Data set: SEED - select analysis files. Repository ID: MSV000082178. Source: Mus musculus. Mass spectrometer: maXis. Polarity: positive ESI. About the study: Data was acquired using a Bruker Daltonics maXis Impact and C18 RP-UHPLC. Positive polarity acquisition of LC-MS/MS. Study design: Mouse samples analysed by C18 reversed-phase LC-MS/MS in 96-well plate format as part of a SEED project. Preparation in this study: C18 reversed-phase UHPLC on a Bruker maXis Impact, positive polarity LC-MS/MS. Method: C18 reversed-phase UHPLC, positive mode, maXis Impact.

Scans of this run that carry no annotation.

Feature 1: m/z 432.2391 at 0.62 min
peaks:
- [337.1664, 49]
- [320.1554, 15]
- [319.1544, 100]
- [302.1288, 12]
- [301.1411, 12]
- [224.0799, 34]
- [207.0522, 15]
- [206.0686, 24]
- [178.0764, 11]
- [170.0475, 12]

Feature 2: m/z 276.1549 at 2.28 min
peaks:
- [252.9603, 21]
- [236.9468, 6]
- [235.9501, 6]
- [234.9514, 100]
- [216.9418, 10]
- [212.9139, 6]
- [204.0928, 4]
- [198.9308, 9]
- [143.1199, 9]
- [132.1004, 14]

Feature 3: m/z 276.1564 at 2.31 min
peaks:
- [252.9621, 22]
- [236.9515, 10]
- [235.9508, 9]
- [234.9516, 100]
- [232.0795, 6]
- [216.9412, 15]
- [198.9280, 18]
- [132.1030, 20]
- [110.0725, 5]
- [86.0971, 6]

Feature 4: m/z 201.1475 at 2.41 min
peaks:
- [194.9906, 35]
- [184.9726, 11]
- [176.9806, 100]
- [175.1214, 12]
- [174.9846, 38]
- [158.9687, 36]
- [156.9747, 19]
- [140.9583, 12]
- [86.0977, 20]
- [70.0663, 14]

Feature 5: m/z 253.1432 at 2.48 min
peaks:
- [244.1667, 5]
- [236.9500, 5]
- [235.9530, 9]
- [234.9510, 100]
- [216.9404, 16]
- [198.9301, 8]
- [172.0747, 4]
- [120.0812, 38]
- [84.0821, 8]
- [70.0675, 9]

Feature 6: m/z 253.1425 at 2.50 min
peaks:
- [236.9509, 8]
- [235.9529, 8]
- [234.9519, 100]
- [216.9414, 20]
- [198.9303, 11]
- [147.1140, 7]
- [120.0813, 49]
- [110.0703, 6]
- [103.0550, 7]
- [84.0825, 6]

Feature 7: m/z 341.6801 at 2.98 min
peaks:
- [324.1301, 15]
- [306.1208, 12]
- [267.1091, 7]
- [253.0927, 7]
- [252.1093, 8]
- [249.0977, 6]
- [221.1035, 8]
- [207.0872, 6]
- [110.0719, 100]
- [86.0977, 22]

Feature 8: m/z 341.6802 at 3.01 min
peaks:
- [324.1294, 10]
- [306.1205, 11]
- [267.1107, 6]
- [253.0936, 8]
- [252.1086, 7]
- [249.0995, 7]
- [221.1023, 10]
- [111.0726, 6]
- [110.0718, 100]
- [86.0982, 21]

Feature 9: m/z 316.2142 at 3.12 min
peaks:
- [316.2120, 22]
- [173.1277, 55]
- [159.1126, 100]
- [128.1067, 17]
- [123.1161, 39]
- [115.0397, 19]
- [114.0926, 16]
- [110.0719, 15]
- [102.0923, 89]
- [86.0979, 50]

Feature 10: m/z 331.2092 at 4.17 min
peaks:
- [331.2088, 100]
- [329.1932, 22]
- [312.2524, 7]
- [294.2402, 3]
- [271.0506, 4]
- [255.1145, 5]
- [251.9085, 3]
- [159.0909, 3]
- [130.0653, 4]
- [119.0875, 4]

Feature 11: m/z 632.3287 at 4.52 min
peaks:
- [554.2448, 7]
- [538.2355, 7]
- [537.2416, 28]
- [536.2355, 100]
- [535.2240, 5]
- [534.2214, 18]
- [519.2297, 6]
- [261.1289, 5]
- [120.0821, 9]
- [86.0972, 6]

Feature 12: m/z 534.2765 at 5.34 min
peaks:
- [512.2626, 9]
- [511.2579, 23]
- [484.2640, 13]
- [483.2637, 48]
- [466.2576, 28]
- [465.2531, 100]
- [463.2357, 11]
- [448.2448, 15]
- [447.2419, 67]
- [429.2325, 14]

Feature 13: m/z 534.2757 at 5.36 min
peaks:
- [512.2593, 10]
- [511.2592, 19]
- [484.2668, 18]
- [483.2638, 40]
- [466.2561, 27]
- [465.2530, 100]
- [463.2394, 16]
- [448.2470, 15]
- [447.2432, 47]
- [429.2298, 11]

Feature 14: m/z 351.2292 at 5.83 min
peaks:
- [335.1882, 80]
- [329.8899, 12]
- [323.1871, 16]
- [305.1816, 14]
- [247.0836, 28]
- [231.0894, 100]
- [213.0796, 31]
- [195.0690, 20]
- [121.1020, 15]
- [109.1028, 12]

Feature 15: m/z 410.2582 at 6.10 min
peaks:
- [388.8901, 25]
- [373.2717, 21]
- [356.2678, 20]
- [355.2644, 62]
- [354.8762, 20]
- [310.2592, 37]
- [309.2584, 100]
- [227.1846, 20]
- [199.1422, 25]
- [147.1160, 35]

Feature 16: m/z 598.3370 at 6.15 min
peaks:
- [577.3430, 9]
- [529.3236, 13]
- [356.2651, 17]
- [355.2626, 57]
- [209.0629, 11]
- [208.0604, 92]
- [191.0505, 11]
- [190.0486, 48]
- [162.0556, 100]
- [146.0586, 12]

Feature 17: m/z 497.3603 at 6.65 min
peaks:
- [497.3596, 100]
- [495.3062, 52]
- [201.1640, 7]
- [191.1809, 7]
- [189.1617, 6]
- [163.1465, 6]
- [161.1337, 8]
- [109.1018, 6]
- [107.0870, 7]
- [95.0875, 8]

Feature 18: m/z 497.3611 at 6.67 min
peaks:
- [497.3611, 100]
- [495.3061, 41]
- [495.2562, 7]
- [494.2979, 7]
- [245.1941, 7]
- [201.1671, 7]
- [191.1809, 6]
- [184.0745, 6]
- [119.0865, 6]
- [107.0864, 10]

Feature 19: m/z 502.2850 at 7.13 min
peaks:
- [469.2855, 2]
- [453.2772, 4]
- [452.2773, 32]
- [451.2727, 100]
- [434.2671, 18]
- [433.2625, 58]
- [416.2524, 5]
- [415.2522, 19]
- [398.2440, 3]
- [397.2446, 4]

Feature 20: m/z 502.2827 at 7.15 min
peaks:
- [500.3446, 4]
- [469.2826, 6]
- [453.2829, 5]
- [452.2781, 28]
- [451.2743, 100]
- [434.2644, 17]
- [433.2625, 65]
- [416.2531, 5]
- [415.2550, 19]
- [397.2387, 5]

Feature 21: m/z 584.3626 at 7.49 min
peaks:
- [580.3583, 15]
- [579.3571, 37]
- [563.3517, 5]
- [562.3495, 35]
- [561.3477, 100]
- [559.2972, 4]
- [543.3395, 6]
- [531.2958, 3]
- [297.2428, 3]
- [279.2336, 8]

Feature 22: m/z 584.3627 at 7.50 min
peaks:
- [580.3615, 14]
- [579.3558, 50]
- [563.3511, 7]
- [562.3510, 35]
- [561.3477, 100]
- [297.2415, 9]
- [280.2347, 7]
- [279.2314, 34]
- [261.2218, 9]
- [109.1018, 5]

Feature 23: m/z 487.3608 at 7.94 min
peaks:
- [487.3612, 100]
- [485.3712, 5]
- [485.1098, 14]

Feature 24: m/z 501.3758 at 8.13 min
peaks:
- [501.3747, 100]
- [499.3391, 37]
- [372.2232, 4]
- [300.8814, 4]

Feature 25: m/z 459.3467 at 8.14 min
peaks:
- [457.3511, 100]
- [457.2713, 14]
- [419.1201, 8]
- [337.2119, 4]
- [205.1208, 9]
- [177.0873, 4]
- [166.0945, 5]
- [165.0909, 27]
- [162.0231, 23]
- [149.0963, 7]

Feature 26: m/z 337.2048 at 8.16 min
peaks:
- [337.2059, 100]
- [319.1960, 31]
- [203.0202, 7]
- [190.9976, 7]
- [189.0041, 20]
- [185.0141, 12]
- [176.9880, 10]
- [174.9895, 16]
- [157.0148, 13]
- [155.0020, 9]

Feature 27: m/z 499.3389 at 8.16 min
peaks:
- [499.3398, 100]
- [497.3615, 3]
- [497.3038, 1]
- [484.3016, 3]
- [481.3262, 3]
- [372.2178, 9]
- [337.2041, 3]

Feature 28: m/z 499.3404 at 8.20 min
peaks:
- [499.3380, 100]
- [497.3318, 8]
- [497.2977, 6]
- [484.2994, 12]
- [374.2236, 7]
- [373.2175, 20]
- [372.2165, 54]
- [337.1981, 7]

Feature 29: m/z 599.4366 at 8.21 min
peaks:
- [356.2147, 2]
- [355.2156, 15]
- [341.1992, 2]
- [339.2132, 3]
- [338.2082, 19]
- [337.2056, 100]
- [320.1968, 5]
- [319.1949, 20]
- [279.2307, 4]

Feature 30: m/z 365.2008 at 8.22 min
peaks:
- [355.2184, 6]
- [338.2088, 14]
- [337.2041, 100]
- [320.1989, 3]
- [319.1937, 24]

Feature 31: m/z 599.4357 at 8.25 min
peaks:
- [356.2210, 3]
- [355.2165, 19]
- [339.2053, 3]
- [338.2080, 27]
- [337.2055, 100]
- [320.1979, 5]
- [319.1950, 21]
- [279.2326, 3]

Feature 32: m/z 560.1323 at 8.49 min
peaks:
- [560.1328, 100]
- [358.0692, 6]
- [357.0720, 12]
- [302.0652, 14]
- [300.0714, 6]
- [226.0637, 10]
- [225.0446, 7]
- [224.0668, 7]
- [223.0621, 7]

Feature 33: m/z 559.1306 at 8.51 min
peaks:
- [559.1320, 100]
- [358.0684, 8]
- [357.0662, 15]
- [356.0691, 13]
- [301.0580, 22]
- [300.0658, 11]
- [287.0049, 8]
- [285.0118, 8]
- [225.0534, 18]
- [223.0613, 16]

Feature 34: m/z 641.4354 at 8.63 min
peaks:
- [641.4398, 100]
- [639.2823, 7]
- [552.2696, 6]
- [341.2023, 6]
- [117.0904, 6]

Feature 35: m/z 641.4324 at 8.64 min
peaks:
- [641.4392, 100]
- [639.2722, 10]
- [535.2603, 5]

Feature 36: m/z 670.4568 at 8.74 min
peaks:
- [670.4599, 100]
- [669.9452, 4]

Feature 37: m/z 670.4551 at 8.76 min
peaks:
- [670.4572, 100]
- [667.4271, 3]
- [175.1296, 3]
- [117.0903, 6]

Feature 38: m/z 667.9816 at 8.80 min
peaks:
- [175.1308, 100]

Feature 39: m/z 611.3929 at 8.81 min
peaks:
- [611.3907, 100]
- [588.3853, 6]
- [283.2680, 4]
- [87.0455, 10]

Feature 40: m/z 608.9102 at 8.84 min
peaks:
- [607.3962, 3]
- [607.2935, 100]
- [588.8839, 3]
- [588.3846, 8]
- [548.2699, 9]
- [547.2710, 16]
- [460.2327, 3]
- [371.1007, 3]
- [355.0674, 8]
- [87.0460, 5]

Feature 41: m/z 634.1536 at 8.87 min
peaks:
- [634.1512, 100]
- [358.0699, 47]
- [357.0683, 57]
- [356.0689, 28]
- [355.0685, 20]
- [301.0570, 32]
- [300.0646, 24]
- [225.0560, 22]
- [224.0644, 19]
- [223.0620, 25]

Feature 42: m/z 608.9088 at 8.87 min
peaks:
- [607.2906, 100]
- [606.4826, 18]
- [605.4777, 11]
- [547.2720, 24]
- [371.1006, 11]
- [356.0726, 12]
- [355.0697, 37]
- [285.0103, 12]
- [223.0622, 10]
- [87.0443, 19]

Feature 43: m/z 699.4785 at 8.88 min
peaks:
- [699.4786, 100]
- [525.3516, 3]
- [520.7875, 3]
- [447.2887, 8]
- [389.2512, 7]
- [355.0711, 3]
- [223.0653, 3]
- [186.1255, 6]
- [175.1301, 3]
- [117.0918, 7]

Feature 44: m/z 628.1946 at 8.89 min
peaks:
- [371.1022, 23]
- [359.0280, 30]
- [357.0675, 20]
- [356.0705, 38]
- [355.0701, 100]
- [300.0616, 22]
- [299.0620, 57]
- [285.0095, 43]
- [225.0424, 31]
- [223.0633, 66]

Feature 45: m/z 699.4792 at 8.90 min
peaks:
- [699.4771, 100]
- [563.3687, 4]
- [505.3357, 5]
- [447.2926, 6]
- [389.2510, 6]
- [355.0773, 4]
- [233.1729, 4]
- [186.1252, 4]
- [175.1341, 4]
- [117.0918, 7]

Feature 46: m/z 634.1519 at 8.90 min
peaks:
- [634.1491, 100]
- [362.0244, 29]
- [359.0683, 26]
- [358.0670, 53]
- [357.0666, 76]
- [356.0688, 50]
- [302.0595, 29]
- [301.0612, 29]
- [287.0085, 26]
- [223.0632, 30]

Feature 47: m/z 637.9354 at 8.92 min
peaks:
- [636.1485, 65]
- [635.4453, 27]
- [635.3968, 22]
- [635.1456, 100]
- [617.4003, 31]
- [309.2778, 23]
- [158.9666, 19]
- [87.0465, 98]

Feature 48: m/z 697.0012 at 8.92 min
peaks:
- [694.4656, 33]
- [679.4385, 29]
- [447.2921, 60]
- [389.2531, 43]
- [371.2298, 36]
- [175.1349, 62]
- [117.0912, 100]

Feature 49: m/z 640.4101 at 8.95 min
peaks:
- [640.4090, 100]
- [617.9139, 7]
- [617.4032, 5]
- [475.2951, 3]
- [417.2372, 2]
- [390.8621, 2]
- [283.2674, 3]
- [203.1309, 2]
- [87.0458, 13]

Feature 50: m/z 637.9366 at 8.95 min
peaks:
- [636.1447, 39]
- [635.4328, 25]
- [635.1481, 51]
- [617.4076, 37]
- [591.3742, 20]
- [311.2952, 28]
- [203.1279, 23]
- [87.0456, 100]

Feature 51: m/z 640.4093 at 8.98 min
peaks:
- [640.4108, 100]
- [638.3958, 3]
- [617.9138, 5]
- [617.4127, 8]
- [460.8086, 5]
- [311.3004, 5]
- [87.0442, 11]

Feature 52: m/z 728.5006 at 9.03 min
peaks:
- [728.5001, 100]
- [726.8455, 3]
- [726.1478, 3]
- [725.8185, 4]
- [725.4907, 10]
- [725.1659, 6]
- [255.1554, 3]
- [175.1317, 4]
- [117.0914, 9]

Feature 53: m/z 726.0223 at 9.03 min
peaks:
- [621.4268, 44]
- [175.1342, 68]
- [117.0903, 100]

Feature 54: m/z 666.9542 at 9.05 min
peaks:
- [664.4827, 41]
- [663.4460, 55]
- [646.9280, 70]
- [646.4425, 24]
- [599.4139, 33]
- [417.2375, 31]
- [203.1278, 33]
- [87.0451, 100]

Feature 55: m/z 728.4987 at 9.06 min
peaks:
- [728.4999, 100]
- [726.1631, 7]
- [725.8248, 7]
- [725.4960, 6]
- [725.1528, 11]
- [706.4927, 3]
- [686.9882, 4]
- [233.1694, 3]
- [175.1344, 6]
- [117.0914, 6]

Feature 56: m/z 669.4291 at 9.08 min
peaks:
- [669.4309, 100]
- [646.9413, 3]
- [646.4307, 7]
- [599.4349, 6]
- [533.3246, 5]
- [226.9547, 5]
- [87.0446, 17]

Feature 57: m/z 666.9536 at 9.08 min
peaks:
- [664.4511, 20]
- [663.4235, 19]
- [646.9322, 23]
- [646.4304, 27]
- [599.4294, 24]
- [261.1679, 17]
- [226.9519, 18]
- [203.1295, 27]
- [117.0919, 24]
- [87.0455, 100]

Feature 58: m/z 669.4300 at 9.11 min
peaks:
- [669.4325, 100]
- [646.4296, 6]
- [599.4244, 5]
- [341.1976, 4]
- [226.9520, 8]
- [87.0462, 20]

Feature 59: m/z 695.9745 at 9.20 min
peaks:
- [675.4557, 52]
- [203.1268, 29]
- [117.0941, 29]
- [87.0465, 100]

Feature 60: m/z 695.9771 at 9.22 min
peaks:
- [675.9651, 20]
- [675.4586, 45]
- [475.2860, 19]
- [216.9252, 20]
- [203.1296, 25]
- [200.1219, 32]
- [117.0912, 29]
- [87.0452, 100]

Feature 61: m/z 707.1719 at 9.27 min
peaks:
- [707.1684, 100]
- [373.1041, 9]
- [357.0694, 17]
- [356.0683, 17]
- [355.0711, 12]
- [301.0594, 10]
- [300.0661, 11]
- [299.0628, 12]
- [285.0096, 9]
- [223.0650, 17]

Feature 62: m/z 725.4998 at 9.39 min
peaks:
- [725.4973, 100]
- [704.4719, 31]
- [554.3921, 20]
- [438.2903, 37]
- [409.2763, 26]
- [380.2440, 33]
- [203.1236, 25]
- [175.1331, 21]
- [117.0942, 30]
- [87.0453, 88]

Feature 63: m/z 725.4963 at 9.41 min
peaks:
- [725.4993, 100]
- [704.4712, 27]
- [261.1683, 25]
- [203.1293, 26]
- [200.1215, 22]
- [186.1232, 26]
- [175.1348, 27]
- [157.1199, 32]
- [117.0915, 46]
- [87.0459, 91]

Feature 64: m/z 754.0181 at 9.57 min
peaks:
- [203.1300, 40]
- [87.0445, 100]

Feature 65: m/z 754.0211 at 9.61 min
peaks:
- [291.2251, 18]
- [203.1278, 37]
- [87.0448, 100]

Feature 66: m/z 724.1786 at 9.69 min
peaks:
- [621.4167, 66]
- [554.3682, 66]
- [505.3359, 100]
- [438.2887, 70]
- [409.2695, 71]
- [389.2538, 68]
- [380.2444, 67]
- [244.1751, 66]
- [186.1234, 87]
- [175.1332, 68]

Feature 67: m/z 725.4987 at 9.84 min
peaks:
- [725.5027, 100]
- [621.4172, 11]
- [563.3781, 17]
- [467.3033, 13]
- [447.2943, 21]
- [438.2933, 18]
- [389.2500, 18]
- [351.2249, 12]
- [186.1259, 18]
- [87.0465, 13]

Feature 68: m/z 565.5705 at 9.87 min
peaks:
- [327.3372, 24]
- [311.3153, 22]
- [310.3105, 84]
- [309.3270, 18]
- [299.3046, 29]
- [283.2823, 20]
- [282.2791, 100]
- [281.2971, 18]
- [226.9516, 20]
- [158.9630, 9]

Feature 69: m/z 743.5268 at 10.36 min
peaks:
- [737.4958, 76]
- [505.3347, 72]
- [496.3313, 78]
- [467.3113, 100]
- [447.2881, 79]
- [438.2949, 76]
- [409.2716, 83]
- [389.2497, 79]
- [117.0909, 74]
- [87.0455, 94]

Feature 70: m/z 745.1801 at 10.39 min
peaks:
- [745.1789, 100]
- [679.4556, 9]
- [525.3477, 7]
- [505.3315, 7]
- [496.3297, 7]
- [467.3087, 11]
- [447.2917, 9]
- [438.2835, 9]
- [409.2652, 11]
- [117.0923, 7]

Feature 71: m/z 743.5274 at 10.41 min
peaks:
- [737.5023, 87]
- [621.4119, 50]
- [583.9069, 55]
- [563.3723, 54]
- [467.3127, 95]
- [447.2943, 100]
- [438.2875, 72]
- [409.2730, 52]
- [117.0935, 78]
- [87.0455, 56]

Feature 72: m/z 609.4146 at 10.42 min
peaks:
- [609.4147, 100]
- [563.3812, 6]
- [505.3387, 9]
- [389.2495, 8]
- [186.1216, 7]
- [158.9633, 12]

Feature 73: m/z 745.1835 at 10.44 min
peaks:
- [745.1809, 100]
- [737.4924, 7]
- [525.3541, 7]
- [505.3318, 7]
- [496.3360, 6]
- [467.3117, 7]
- [438.2922, 8]
- [409.2733, 7]
- [389.2512, 8]
- [157.1053, 6]

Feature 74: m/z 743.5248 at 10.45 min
peaks:
- [679.4653, 66]
- [583.3897, 63]
- [554.3665, 77]
- [505.3371, 79]
- [467.3068, 100]
- [438.7886, 95]
- [438.2844, 67]
- [409.2718, 85]
- [175.1308, 82]
- [117.0922, 62]

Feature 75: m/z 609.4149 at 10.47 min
peaks:
- [609.4150, 100]
- [505.3247, 8]
- [447.2994, 12]
- [429.2842, 8]
- [409.2679, 7]
- [158.9645, 14]

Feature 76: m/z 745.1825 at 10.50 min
peaks:
- [745.1801, 100]
- [738.5184, 7]
- [621.4221, 8]
- [525.3506, 9]
- [496.3306, 12]
- [467.3108, 12]
- [447.2935, 7]
- [438.7869, 7]
- [438.2942, 8]
- [389.2508, 7]

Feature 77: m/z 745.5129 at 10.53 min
peaks:
- [745.5154, 100]
- [737.5101, 12]
- [525.3539, 11]
- [505.3313, 11]
- [496.8283, 11]
- [496.3275, 11]
- [467.3129, 23]
- [447.2926, 17]
- [438.2898, 17]
- [409.2728, 16]

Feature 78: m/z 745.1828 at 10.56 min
peaks:
- [745.1805, 100]
- [737.4984, 8]
- [621.4221, 10]
- [563.3753, 7]
- [525.3447, 7]
- [467.8109, 7]
- [467.3076, 9]
- [438.2915, 11]
- [389.2532, 7]
- [380.2443, 9]

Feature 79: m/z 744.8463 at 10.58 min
peaks:
- [744.8466, 100]
- [737.5028, 8]
- [679.4587, 8]
- [496.3333, 15]
- [467.3111, 11]
- [447.2926, 9]
- [438.7931, 9]
- [438.2910, 16]
- [380.2488, 11]
- [186.1239, 10]

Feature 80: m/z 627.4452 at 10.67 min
peaks:
- [624.4363, 58]
- [624.0287, 84]
- [496.3329, 40]
- [447.2898, 46]
- [389.2409, 44]
- [355.0701, 42]
- [285.0093, 42]
- [226.9495, 81]
- [223.0629, 46]
- [158.9640, 100]

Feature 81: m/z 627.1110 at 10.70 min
peaks:
- [625.4147, 42]
- [624.0349, 64]
- [563.3772, 61]
- [447.2920, 56]
- [371.2442, 44]
- [351.2247, 43]
- [226.9518, 100]
- [216.9215, 78]
- [158.9638, 72]
- [90.9772, 43]

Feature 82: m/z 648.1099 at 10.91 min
peaks:
- [648.1086, 100]
- [646.4290, 7]
- [563.3835, 7]
- [505.3251, 6]
- [467.3067, 5]
- [409.2728, 5]
- [389.2494, 5]
- [226.9519, 8]
- [175.1342, 7]
- [158.9661, 9]

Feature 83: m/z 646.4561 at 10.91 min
peaks:
- [621.4201, 43]
- [563.3793, 42]
- [505.3318, 54]
- [447.2982, 60]
- [409.7644, 41]
- [389.2552, 45]
- [380.2412, 39]
- [351.2294, 41]
- [226.9519, 100]
- [175.1327, 60]

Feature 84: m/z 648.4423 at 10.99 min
peaks:
- [648.4435, 100]
- [621.4225, 5]
- [563.3755, 5]
- [447.2963, 6]
- [409.2633, 4]
- [389.2457, 7]
- [313.1943, 4]
- [226.9525, 5]
- [158.9658, 5]
- [90.9776, 4]

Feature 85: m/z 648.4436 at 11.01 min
peaks:
- [648.4418, 100]
- [646.9251, 4]
- [646.4288, 5]
- [621.4236, 4]
- [563.3758, 7]
- [505.3311, 6]
- [467.3110, 5]
- [447.2888, 6]
- [389.2512, 4]
- [226.9523, 9]

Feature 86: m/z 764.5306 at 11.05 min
peaks:
- [764.5256, 100]
- [763.0132, 10]
- [762.5109, 6]
- [496.3311, 10]
- [467.8121, 7]
- [467.3108, 10]
- [438.7862, 9]
- [226.9517, 14]
- [216.9225, 11]
- [87.0449, 10]

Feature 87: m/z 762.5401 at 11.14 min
peaks:
- [737.4988, 57]
- [583.3961, 40]
- [467.3108, 61]
- [447.2942, 35]
- [438.2863, 54]
- [409.7852, 35]
- [351.2273, 37]
- [226.9519, 100]
- [216.9236, 66]
- [158.9644, 45]

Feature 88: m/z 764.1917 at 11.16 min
peaks:
- [764.1909, 100]
- [554.3712, 8]
- [525.3562, 9]
- [496.3315, 10]
- [447.2902, 12]
- [438.2920, 11]
- [380.2459, 10]
- [226.9512, 23]
- [216.9233, 8]
- [175.1319, 8]

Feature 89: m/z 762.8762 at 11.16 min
peaks:
- [621.4191, 30]
- [525.3484, 28]
- [496.3409, 29]
- [467.3084, 37]
- [438.2849, 27]
- [409.2655, 33]
- [226.9502, 100]
- [216.9228, 56]
- [175.1350, 35]
- [117.0912, 29]

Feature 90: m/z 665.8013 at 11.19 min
peaks:
- [663.4476, 20]
- [505.3374, 18]
- [496.3255, 19]
- [438.3011, 18]
- [362.9290, 17]
- [226.9512, 100]
- [158.9637, 38]
- [117.0924, 28]
- [90.9769, 20]

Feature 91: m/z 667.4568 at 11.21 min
peaks:
- [667.4534, 100]
- [621.4196, 6]
- [563.3846, 7]
- [505.3339, 6]
- [409.2656, 8]
- [389.2516, 7]
- [226.9544, 17]
- [158.9637, 11]
- [90.9755, 10]
- [87.0412, 6]

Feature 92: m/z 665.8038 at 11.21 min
peaks:
- [663.4311, 18]
- [563.3799, 17]
- [505.3393, 16]
- [447.2953, 28]
- [389.2497, 22]
- [226.9520, 100]
- [175.1313, 16]
- [158.9660, 38]
- [90.9781, 18]
- [87.0425, 26]

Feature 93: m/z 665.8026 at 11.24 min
peaks:
- [663.4392, 32]
- [505.3398, 22]
- [447.2910, 18]
- [409.2649, 19]
- [331.2115, 17]
- [226.9524, 100]
- [175.1338, 23]
- [158.9622, 39]
- [90.9743, 20]
- [87.0457, 21]

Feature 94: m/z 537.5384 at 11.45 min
peaks:
- [537.5327, 3]
- [300.3067, 5]
- [299.3056, 23]
- [283.2813, 21]
- [282.2795, 100]
- [281.2949, 10]
- [163.0006, 3]
- [90.9781, 3]

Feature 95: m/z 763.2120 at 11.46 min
peaks:
- [583.3928, 23]
- [563.3746, 25]
- [496.3299, 25]
- [467.8099, 28]
- [409.2639, 23]
- [226.9498, 100]
- [216.9224, 23]
- [158.9631, 44]
- [117.0934, 33]
- [101.0735, 30]

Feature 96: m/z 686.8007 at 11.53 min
peaks:
- [686.7971, 100]
- [671.1127, 7]
- [496.3260, 4]
- [438.2935, 12]
- [380.2438, 5]
- [226.9504, 11]
- [203.1239, 6]
- [175.1344, 5]
- [117.0904, 4]
- [87.0452, 6]

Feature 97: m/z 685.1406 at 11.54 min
peaks:
- [621.4212, 61]
- [438.2918, 48]
- [409.2673, 48]
- [389.2560, 51]
- [351.7260, 48]
- [313.2015, 49]
- [226.9510, 100]
- [158.9622, 84]
- [157.1274, 76]
- [87.0458, 74]

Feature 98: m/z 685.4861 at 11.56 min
peaks:
- [679.4606, 48]
- [447.2938, 85]
- [438.2947, 58]
- [409.2713, 87]
- [380.7498, 47]
- [313.2068, 52]
- [226.9528, 70]
- [158.9635, 100]
- [117.0893, 47]
- [87.0451, 98]

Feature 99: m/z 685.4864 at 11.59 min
peaks:
- [671.1312, 80]
- [563.3790, 91]
- [525.3564, 76]
- [505.3299, 74]
- [467.8166, 83]
- [409.2766, 80]
- [389.2503, 78]
- [371.2422, 74]
- [226.9494, 100]
- [117.0914, 80]

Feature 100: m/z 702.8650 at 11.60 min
peaks:
- [699.4599, 9]
- [430.9083, 4]
- [362.9243, 12]
- [294.9362, 7]
- [230.9843, 5]
- [226.9518, 100]
- [158.9650, 29]
- [90.9778, 10]
